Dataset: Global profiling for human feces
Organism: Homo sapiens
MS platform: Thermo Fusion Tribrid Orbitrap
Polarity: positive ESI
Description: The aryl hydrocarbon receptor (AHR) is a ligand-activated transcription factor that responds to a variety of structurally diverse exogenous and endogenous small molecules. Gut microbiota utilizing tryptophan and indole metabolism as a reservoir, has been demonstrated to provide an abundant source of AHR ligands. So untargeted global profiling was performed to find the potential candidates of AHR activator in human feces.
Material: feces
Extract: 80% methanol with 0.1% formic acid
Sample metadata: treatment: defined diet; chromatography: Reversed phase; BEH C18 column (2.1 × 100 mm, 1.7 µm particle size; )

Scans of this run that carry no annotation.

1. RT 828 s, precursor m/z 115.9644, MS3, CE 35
51.0801 67
52.5838 100
53.1312 88
53.9548 90
54.6923 88
55.2349 97
58.8803 79
59.6825 92
61.0887 85
61.4469 89
61.9065 74
64.4189 90
64.4634 88
71.3803 87
74.0778 90
76.1796 84
80.7330 97
81.5174 84
81.9014 74
82.9066 81
85.9512 73
99.6887 80
100.9343 81
104.3513 86
111.7321 85

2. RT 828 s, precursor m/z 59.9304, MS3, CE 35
50.0070 88
50.0990 100

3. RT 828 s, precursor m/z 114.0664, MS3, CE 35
50.8060 89
52.1905 89
52.7729 95
57.9532 87
60.3287 87
63.1253 87
63.6984 90
67.6846 98
68.5257 90
70.6824 100
74.2939 81
76.4120 86
84.3850 100
94.4316 80
99.3602 84
106.0785 83
107.4560 95

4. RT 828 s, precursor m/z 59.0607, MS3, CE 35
50.3679 71
51.0014 100
51.0700 72
52.6274 86
55.6115 77
56.2186 93
56.2259 91
56.8597 71

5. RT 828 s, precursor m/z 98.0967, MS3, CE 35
52.2343 34
55.5234 35
98.0972 100

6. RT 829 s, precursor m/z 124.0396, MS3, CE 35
78.0337 28
80.0495 47
92.2815 8
124.0396 100

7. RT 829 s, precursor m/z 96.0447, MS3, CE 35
68.0500 8
78.0344 16
86.6242 8
93.2079 8
96.0445 100

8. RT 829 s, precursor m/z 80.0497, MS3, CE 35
53.0391 22
80.0497 100

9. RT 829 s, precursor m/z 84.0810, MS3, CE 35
51.0315 75
52.1097 100
52.2394 80
52.7421 97
54.3078 71
61.0158 69
62.7466 80
63.5055 98
63.5360 79
64.5430 77
65.2116 88
69.0250 87
75.0910 74
76.6940 98
79.4861 86
80.8376 84

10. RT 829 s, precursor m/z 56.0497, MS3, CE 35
51.7117 100
51.9006 91
52.2444 90
54.4008 86

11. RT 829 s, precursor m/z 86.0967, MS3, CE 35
56.2513 36
69.9774 34
75.2351 39
77.1836 38
86.0967 100

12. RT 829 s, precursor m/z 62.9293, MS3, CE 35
55.1106 41
62.9290 100

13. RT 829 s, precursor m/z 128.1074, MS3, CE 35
53.7955 74
54.9747 77
55.3396 84
55.5450 86
57.8729 68
58.6901 79
59.1934 69
64.2088 82
67.8769 74
68.0873 82
69.1205 70
76.2719 73
85.0659 75
85.5481 94
86.7042 72
91.3774 80
93.8719 85
96.0756 69
102.0052 77
102.7243 84
110.2633 66
111.4265 68
113.0666 100
113.0856 90

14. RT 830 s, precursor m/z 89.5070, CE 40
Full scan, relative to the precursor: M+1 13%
71.9406 28
72.0811 46
72.9372 100

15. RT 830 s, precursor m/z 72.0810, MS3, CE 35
55.0545 48
56.0503 27
57.0577 44
61.4709 25
72.0811 100

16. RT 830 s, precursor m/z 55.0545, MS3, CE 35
51.5522 100
53.0117 96

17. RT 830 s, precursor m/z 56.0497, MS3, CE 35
50.8839 75
51.3016 73
51.3083 63
52.0804 80
53.1531 100
54.3517 75

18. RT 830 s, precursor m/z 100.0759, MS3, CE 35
56.0498 54
89.5964 26
100.0764 100

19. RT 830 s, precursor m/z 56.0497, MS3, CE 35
56.0505 100

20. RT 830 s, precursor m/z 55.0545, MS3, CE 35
50.7199 100

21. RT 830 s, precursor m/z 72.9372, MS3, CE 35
51.4158 64
52.9098 71
53.0602 73
54.9876 72
56.6174 100
56.9754 68
58.6935 72
59.9730 65
61.4448 63
61.8883 81
62.8152 78
63.7630 58
64.0409 84
64.2679 61
64.7115 61

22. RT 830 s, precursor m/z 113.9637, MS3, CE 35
112.6642 100
113.4351 98

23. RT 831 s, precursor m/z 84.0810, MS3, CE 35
55.0548 8
56.0497 60
67.0545 5
82.0657 6
84.0809 100

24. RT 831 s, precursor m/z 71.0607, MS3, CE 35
55.0296 33
66.4827 27
67.8805 22
71.0608 100

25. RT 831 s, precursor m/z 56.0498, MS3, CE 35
50.8677 100
51.1696 76
54.3892 83

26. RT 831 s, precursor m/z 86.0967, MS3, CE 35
51.9319 95
52.4005 97
52.4300 89
55.8150 99
56.4287 85
58.5338 100
58.5555 94
63.7263 99
64.4750 83
68.2972 88
69.8594 84
72.4690 87
73.8750 94
77.7255 97

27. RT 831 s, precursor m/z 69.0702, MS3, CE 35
54.9324 100

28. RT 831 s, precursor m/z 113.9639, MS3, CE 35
53.1328 17
56.8397 17
58.3301 17
60.0912 15
66.0346 17
66.5155 17
66.9280 19
72.4838 17
72.9375 100
73.2683 18
75.2280 19
75.2689 18
78.3528 19
80.6584 16
81.2607 15
83.1397 21
83.3643 17
85.0637 18
87.5312 17
92.8109 16
98.1095 16
98.6353 17
109.1240 16
110.0130 16
111.9891 17

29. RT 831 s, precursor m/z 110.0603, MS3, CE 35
68.5216 52
110.0606 100

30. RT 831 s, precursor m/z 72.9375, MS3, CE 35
50.0997 68
72.9367 100

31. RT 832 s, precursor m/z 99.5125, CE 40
51.8454 100
60.0006 93
60.6749 93

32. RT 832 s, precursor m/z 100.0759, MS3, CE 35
76.8455 31
94.9784 31
96.5879 28
100.0764 100

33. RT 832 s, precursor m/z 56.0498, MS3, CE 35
50.7524 72
52.9387 74
53.0602 75
54.1119 100
56.0503 84

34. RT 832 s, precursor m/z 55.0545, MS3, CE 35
50.2699 83
50.2871 84
51.0686 82
51.6375 100
52.9707 100

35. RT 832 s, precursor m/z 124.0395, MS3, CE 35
50.6504 8
51.5068 10
52.5441 10
55.0866 10
56.1765 8
78.0344 27
80.0497 46
96.0444 12
124.0395 100

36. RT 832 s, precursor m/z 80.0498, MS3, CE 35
53.0391 16
80.0496 100

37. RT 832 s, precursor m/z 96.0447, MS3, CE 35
64.2321 9
65.3407 8
68.0498 10
78.0339 18
96.0446 100

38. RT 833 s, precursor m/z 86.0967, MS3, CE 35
53.1695 79
53.8272 85
54.1146 94
55.1773 86
57.3145 79
59.9304 91
65.5833 100
66.5170 79
67.9562 80
72.1628 99
74.8710 79
76.0528 84
84.0300 74

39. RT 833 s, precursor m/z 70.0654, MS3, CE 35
54.8753 9
70.0653 100

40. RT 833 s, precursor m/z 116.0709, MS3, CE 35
52.0300 77
53.6466 70
54.6809 72
59.1608 70
61.5973 71
61.9099 70
66.8249 81
68.1982 71
73.5000 70
74.8793 67
77.4788 100
77.8042 78
82.2418 78
84.6938 67
84.7145 73
86.5306 75
89.5879 68
94.5299 72
102.3013 70
